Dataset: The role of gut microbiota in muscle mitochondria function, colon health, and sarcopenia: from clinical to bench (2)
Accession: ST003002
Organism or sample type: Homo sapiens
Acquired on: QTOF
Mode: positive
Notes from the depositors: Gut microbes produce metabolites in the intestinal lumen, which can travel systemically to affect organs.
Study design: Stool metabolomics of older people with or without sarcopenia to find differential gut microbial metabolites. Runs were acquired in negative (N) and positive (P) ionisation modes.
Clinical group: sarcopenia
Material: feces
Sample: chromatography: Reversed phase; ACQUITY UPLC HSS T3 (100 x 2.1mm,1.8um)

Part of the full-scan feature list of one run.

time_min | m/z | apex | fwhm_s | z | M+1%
3.55 | 153.091 | 6.3e2 | 5 | - | -
3.55 | 181.084 | 5.3e2 | 5 | - | -
3.55 | 285.130 | 3.0e2 | 3 | - | -
3.56 | 251.126 | 1.4e3 | 3 | - | -
3.56 | 135.117 | 8.5e2 | 2 | - | -
3.56 | 124.076 | 7.6e2 | 3 | - | -
3.56 | 195.137 | 7.2e2 | 3 | - | -
3.56 | 107.086 | 5.9e2 | 5 | - | -
3.56 | 133.102 | 4.3e2 | 4 | - | -
3.56 | 93.070 | 4.3e2 | 5 | - | -
3.56 | 107.049 | 4.1e2 | 4 | - | -
3.56 | 147.117 | 4.0e2 | 2 | - | -
3.56 | 111.044 | 2.5e2 | 4 | - | -
3.57 | 361.116 | 5.4e2 | 2 | - | -
3.57 | 364.184 | 4.1e2 | 3 | - | -
3.57 | 625.324 | 3.9e2 | 3 | - | -
3.57 | 213.148 | 3.9e2 | 3 | - | -
3.58 | 199.028 | 9.3e2 | 3 | - | -
3.58 | 272.185 | 7.6e2 | 2 | - | -
3.58 | 312.177 | 6.8e2 | 3 | - | -
3.58 | 625.281 | 5.8e2 | 2 | - | -
3.58 | 79.055 | 5.4e2 | 31 | - | -
3.58 | 95.086 | 5.3e2 | 46 | - | -
3.58 | 342.201 | 5.2e2 | 4 | - | -
3.58 | 205.045 | 4.5e2 | 2 | - | -
3.58 | 240.054 | 4.5e2 | 2 | - | -
3.58 | 253.105 | 4.0e2 | 7 | - | -
3.58 | 123.081 | 4.0e2 | 4 | - | -
3.58 | 313.165 | 3.9e2 | 5 | - | -
3.58 | 151.075 | 3.3e2 | 3 | - | -
3.58 | 127.075 | 3.2e2 | 4 | - | -
3.59 | 225.111 | 1.0e3 | 6 | - | -
3.59 | 183.099 | 7.4e2 | 4 | - | -
3.59 | 271.152 | 6.2e2 | 5 | - | -
3.59 | 95.049 | 4.9e2 | 49 | - | -
3.59 | 141.091 | 3.7e2 | 2 | - | -
3.59 | 91.055 | 3.2e2 | 5 | - | -
3.59 | 265.105 | 1.1e3 | 3 | - | -
3.59 | 279.120 | 8.3e2 | 28 | - | -
3.59 | 281.136 | 8.2e2 | 36 | - | -
3.59 | 207.100 | 7.1e2 | 6 | - | -
3.59 | 311.146 | 4.2e2 | 4 | - | -
3.59 | 85.065 | 3.4e2 | 10 | - | -
3.60 | 402.155 | 1.1e3 | 3 | - | -
3.60 | 278.100 | 5.9e2 | 3 | - | -
3.60 | 94.041 | 4.2e2 | 141 | - | -
3.60 | 560.326 | 3.7e2 | 2 | - | -
3.60 | 70.981 | 3.0e2 | 8 | - | -
3.60 | 337.163 | 2.9e2 | 4 | - | -
3.60 | 131.950 | 2.7e2 | 5 | - | -
3.61 | 345.188 | 7.8e2 | 4 | - | -
3.61 | 475.324 | 5.3e2 | 3 | - | -
3.61 | 256.117 | 5.3e2 | 3 | - | -
3.61 | 565.283 | 4.1e2 | 2 | - | -
3.61 | 343.208 | 2.9e2 | 2 | - | -
3.62 | 453.343 | 7.9e2 | 3 | - | -
3.63 | 547.331 | 7.8e2 | 2 | - | -
3.63 | 227.155 | 4.7e2 | 6 | - | -
3.64 | 578.336 | 4.8e2 | 2 | - | -
3.65 | 241.102 | 6.8e2 | 6 | - | -
3.65 | 360.229 | 4.6e2 | 4 | - | -
3.66 | 325.174 | 1.1e3 | 2 | - | -
3.66 | 347.157 | 8.0e2 | 3 | - | -
3.66 | 87.044 | 7.2e2 | 35 | - | -
3.66 | 210.112 | 6.5e2 | 4 | - | -
3.66 | 151.112 | 3.9e2 | 23 | - | -
3.66 | 297.168 | 3.3e2 | 10 | - | -
3.67 | 188.128 | 1.5e3 | 3 | - | -
3.67 | 138.092 | 1.1e3 | 3 | - | -
3.67 | 417.117 | 6.7e2 | 2 | - | -
3.67 | 124.076 | 5.4e2 | 3 | - | -
3.67 | 136.076 | 4.4e2 | 2 | - | -
3.67 | 121.102 | 3.3e2 | 3 | - | -
3.68 | 361.114 | 1.1e3 | 3 | - | -
3.68 | 285.129 | 3.2e2 | 3 | - | -
3.68 | 337.163 | 3.0e2 | 2 | - | -
3.68 | 669.306 | 7.1e2 | 2 | - | -
3.69 | 211.133 | 1.1e3 | 4 | - | -
3.69 | 179.107 | 7.7e2 | 27 | - | -
3.69 | 365.193 | 4.4e2 | 3 | - | -
3.69 | 97.065 | 3.1e2 | 4 | - | -
3.70 | 186.113 | 8.1e2 | 2 | - | -
3.70 | 81.070 | 6.5e2 | 13 | - | -
3.70 | 205.122 | 4.1e2 | 35 | - | -
3.70 | 111.044 | 2.9e2 | 3 | - | -
3.70 | 267.158 | 2.9e2 | 8 | - | -
3.71 | 404.181 | 9.3e2 | 6 | - | -
3.71 | 343.172 | 7.5e2 | 3 | - | -
3.71 | 477.270 | 4.9e2 | 5 | - | -
3.71 | 255.121 | 3.0e2 | 10 | - | -
3.72 | 353.153 | 5.8e2 | 2 | - | -
3.72 | 604.352 | 5.1e2 | 2 | - | -
3.72 | 169.123 | 3.2e2 | 4 | - | -
3.73 | 318.165 | 3.4e2 | 2 | - | -
3.73 | 130.159 | 3.4e2 | 21 | - | -
3.73 | 180.978 | 7.8e2 | 152 | - | -
3.73 | 174.113 | 4.5e2 | 2 | - | -
3.73 | 109.065 | 4.4e2 | 39 | - | -
3.73 | 133.102 | 3.6e2 | 6 | - | -
3.73 | 382.122 | 3.6e2 | 2 | - | -
3.75 | 367.209 | 7.2e2 | 3 | - | -
3.75 | 402.154 | 5.4e2 | 3 | - | -
3.75 | 483.257 | 4.3e2 | 2 | - | -
3.75 | 357.120 | 4.0e2 | 2 | - | -
3.75 | 311.146 | 3.6e2 | 8 | - | -
3.75 | 383.203 | 2.8e2 | 5 | - | -
3.76 | 505.240 | 1.4e3 | 3 | - | -
3.76 | 237.110 | 8.0e2 | 25 | - | -
3.76 | 131.950 | 2.7e2 | 3 | - | -
3.76 | 153.091 | 2.7e2 | 4 | - | -
3.77 | 309.131 | 4.7e2 | 25 | - | -
3.78 | 351.190 | 1.2e3 | 4 | - | -
3.78 | 417.118 | 7.7e2 | 3 | - | -
3.78 | 713.332 | 6.0e2 | 2 | - | -
3.78 | 266.138 | 9.2e2 | 3 | - | -
3.78 | 251.175 | 7.3e2 | 3 | - | -
3.78 | 249.110 | 7.1e2 | 4 | - | -
3.78 | 226.144 | 6.4e2 | 2 | - | -
3.78 | 479.285 | 5.5e2 | 3 | - | -
3.78 | 360.101 | 5.3e2 | 2 | - | -
3.78 | 194.117 | 4.7e2 | 4 | - | -
3.78 | 335.148 | 3.4e2 | 5 | - | -
3.79 | 167.107 | 9.9e2 | 16 | - | -
3.79 | 253.104 | 3.1e2 | 6 | - | -
3.80 | 288.180 | 1.5e3 | 3 | - | -
3.80 | 100.076 | 3.7e2 | 2 | - | -
3.81 | 227.127 | 1.1e3 | 13 | - | -
3.81 | 507.254 | 4.9e2 | 6 | - | -
3.81 | 410.251 | 3.0e2 | 2 | - | -
3.82 | 648.377 | 7.4e2 | 2 | - | -
3.82 | 356.217 | 5.3e2 | 6 | - | -
3.82 | 329.188 | 5.1e2 | 2 | - | -
3.82 | 118.032 | 4.0e2 | 2 | - | -
3.83 | 673.339 | 1.4e3 | 3 | 1 | 31
3.83 | 340.179 | 4.9e2 | 3 | - | -
3.83 | 263.126 | 4.5e2 | 43 | - | -
3.83 | 378.199 | 3.7e2 | 5 | - | -
3.83 | 290.196 | 3.1e2 | 2 | - | -
3.83 | 85.065 | 4.2e2 | 19 | - | -
3.83 | 193.122 | 3.2e2 | 4 | - | -
3.84 | 303.171 | 7.2e2 | 10 | - | -
3.84 | 405.201 | 5.2e2 | 2 | - | -
3.84 | 196.097 | 4.7e2 | 2 | - | -
3.84 | 182.081 | 3.5e2 | 2 | - | -
3.85 | 197.117 | 7.3e2 | 30 | - | -
3.85 | 275.186 | 6.4e2 | 4 | - | -
3.85 | 383.204 | 4.1e2 | 20 | - | -
3.85 | 107.086 | 4.1e2 | 22 | - | -
3.85 | 381.187 | 3.2e2 | 5 | - | -
3.85 | 505.239 | 2.7e2 | 2 | - | -
3.86 | 341.136 | 9.9e2 | 3 | - | -
3.86 | 451.269 | 5.8e2 | 2 | - | -
3.86 | 223.095 | 5.4e2 | 37 | - | -
3.86 | 69.070 | 5.1e2 | 2 | - | -
3.86 | 109.101 | 4.4e2 | 14 | - | -
3.86 | 67.054 | 3.2e2 | 4 | - | -
3.86 | 353.159 | 3.0e2 | 6 | - | -
3.86 | 105.070 | 2.7e2 | 2 | - | -
3.87 | 239.126 | 9.7e2 | 33 | - | -
3.87 | 163.112 | 8.4e2 | 4 | - | -
3.87 | 241.144 | 7.4e2 | 33 | - | -
3.87 | 175.148 | 6.8e2 | 3 | - | -
3.87 | 231.137 | 5.7e2 | 2 | - | -
3.87 | 73.066 | 5.7e2 | 3 | - | -
3.87 | 339.179 | 5.5e2 | 15 | - | -
3.87 | 97.065 | 5.1e2 | 11 | - | -
3.87 | 91.055 | 5.0e2 | 30 | - | -
3.87 | 273.160 | 4.9e2 | 5 | - | -
3.87 | 263.163 | 4.5e2 | 2 | - | -
3.87 | 77.039 | 3.8e2 | 4 | - | -
3.87 | 125.096 | 3.5e2 | 10 | - | -
3.87 | 321.169 | 3.4e2 | 10 | - | -
3.87 | 133.102 | 3.4e2 | 7 | - | -
3.87 | 255.121 | 3.2e2 | 2 | - | -
3.88 | 385.219 | 8.1e2 | 4 | - | -
3.88 | 421.306 | 7.3e2 | 3 | - | -
3.88 | 291.125 | 4.8e2 | 2 | - | -
3.88 | 341.193 | 4.0e2 | 14 | - | -
3.88 | 350.232 | 3.1e2 | 2 | - | -
3.88 | 128.050 | 1.3e3 | 3 | - | -
3.88 | 123.081 | 4.6e2 | 38 | - | -
3.88 | 367.209 | 4.0e2 | 9 | - | -
3.88 | 134.061 | 4.0e2 | 2 | - | -
3.88 | 111.044 | 2.8e2 | 13 | - | -
3.89 | 323.146 | 1.5e3 | 3 | - | -
3.89 | 283.153 | 9.3e2 | 5 | - | -
3.89 | 491.189 | 9.2e2 | 2 | - | -
3.89 | 318.191 | 5.7e2 | 3 | - | -
3.89 | 265.142 | 4.8e2 | 43 | - | -
3.89 | 301.164 | 4.7e2 | 3 | - | -
3.89 | 297.131 | 4.3e2 | 28 | - | -
3.89 | 121.102 | 3.3e2 | 5 | - | -
3.90 | 273.064 | 1.1e3 | 3 | - | -
3.90 | 239.163 | 7.6e2 | 5 | - | -
3.91 | 221.117 | 8.0e2 | 33 | - | -
3.91 | 359.713 | 6.9e2 | 2 | - | -
3.91 | 294.169 | 6.9e2 | 3 | - | -
3.91 | 717.365 | 6.3e2 | 2 | - | -
3.91 | 692.404 | 5.1e2 | 2 | - | -
3.91 | 357.236 | 4.7e2 | 2 | - | -
